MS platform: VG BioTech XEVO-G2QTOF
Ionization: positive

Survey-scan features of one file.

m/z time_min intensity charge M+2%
287.055 4.19 6.0e3 1 -
145.050 4.19 6.2e1 - -
595.169 4.20 1.2e3 1 -
449.108 4.20 1.0e3 1 -
596.153 4.20 1.0e2 - -
289.065 4.22 1.4e2 - -
177.053 4.36 5.3e2 - -
608.290 4.45 9.2e1 - -
171.079 4.51 3.1e1 - -
558.293 4.51 5.1e1 - -
576.285 4.53 2.6e2 - -
577.303 4.53 6.8e1 - -
153.087 4.59 4.1e1 - -
590.279 4.62 2.8e3 1 15
608.289 4.62 2.1e3 1 6
169.084 4.62 5.6e2 - -
171.080 4.62 5.0e2 - -
265.156 4.62 4.7e2 - -
173.098 4.62 3.4e2 - -
572.270 4.62 2.2e2 - -
283.168 4.63 6.5e2 - -
422.198 4.63 6.1e2 - -
169.086 4.63 4.8e2 - -
263.144 4.63 3.1e2 - -
123.080 4.63 1.9e2 - -
211.110 4.63 9.6e1 - -
433.241 4.63 4.2e1 - -
261.129 4.64 8.8e1 - -
737.335 4.70 4.3e2 - -
211.169 4.88 7.3e2 - -
123.083 4.88 4.6e1 - -
135.118 4.90 2.1e2 - -
175.152 4.90 1.5e2 - -
169.086 4.98 8.2e2 - -
626.291 4.98 4.2e2 - -
624.285 4.99 2.7e3 - -
438.194 4.99 1.7e3 1 -
606.275 4.99 1.4e3 1 -
122.028 4.99 7.3e2 - -
281.152 4.99 1.7e2 - -
125.095 4.99 1.3e2 - -
331.138 5.00 2.0e2 - -
423.288 5.14 2.0e2 - -
608.289 5.25 4.3e3 1 7
422.199 5.25 4.3e3 - -
590.280 5.25 3.2e3 1 8
122.026 5.25 1.8e3 1 -
283.178 5.25 3.0e2 - -
125.095 5.25 2.0e2 - -
123.033 5.25 6.2e1 - -
265.161 5.26 3.9e2 - -
485.254 5.48 1.0e3 - -
504.260 5.48 3.9e2 - -
566.213 5.48 7.9e1 - -
450.233 5.48 7.5e1 - -
169.085 5.50 1.5e3 1 -
467.242 5.50 6.3e2 1 -
1204.468 5.50 3.0e2 - -
547.197 5.50 2.2e2 - -
1085.468 5.50 1.9e2 - -
529.190 5.50 8.8e1 - -
123.079 5.54 4.8e2 - -
125.095 5.54 3.1e2 - -
255.210 5.75 3.5e2 - -
157.101 5.75 1.0e2 - -
151.069 5.75 8.4e1 - -
169.086 5.84 2.2e3 1 2
124.083 5.84 5.5e1 - -
550.230 5.84 3.8e1 - -
567.226 5.85 1.9e3 1 -
569.208 5.85 1.5e2 - -
125.094 5.87 2.9e2 - -
123.080 5.87 2.7e2 - -
415.223 5.87 1.2e2 - -
151.076 5.87 8.7e1 - -
451.247 5.87 5.3e1 - -
570.235 5.87 3.8e1 - -
531.202 5.88 2.0e2 - -
125.097 5.88 2.0e2 - -
107.086 5.89 9.9e1 - -
469.259 5.91 6.7e1 - -
282.154 6.03 1.4e2 - -
485.254 6.04 2.0e3 1 -
169.085 6.04 1.9e3 - -
431.222 6.04 2.7e2 - -
449.229 6.05 8.7e2 - -
169.083 6.19 1.1e2 - -
453.261 6.36 1.2e2 - -
451.237 6.42 1.5e2 - -
439.281 6.48 1.5e2 - -
440.292 6.48 4.8e1 - -
265.157 6.58 1.1e2 - -
452.241 6.64 6.1e1 - -
423.290 6.71 6.9e2 1 -
169.084 6.72 4.0e2 - -
405.279 6.72 1.8e2 1 -
405.265 6.72 4.0e1 - -
159.117 6.73 1.3e2 - -
157.099 6.74 1.1e2 - -
123.081 6.74 1.1e2 - -
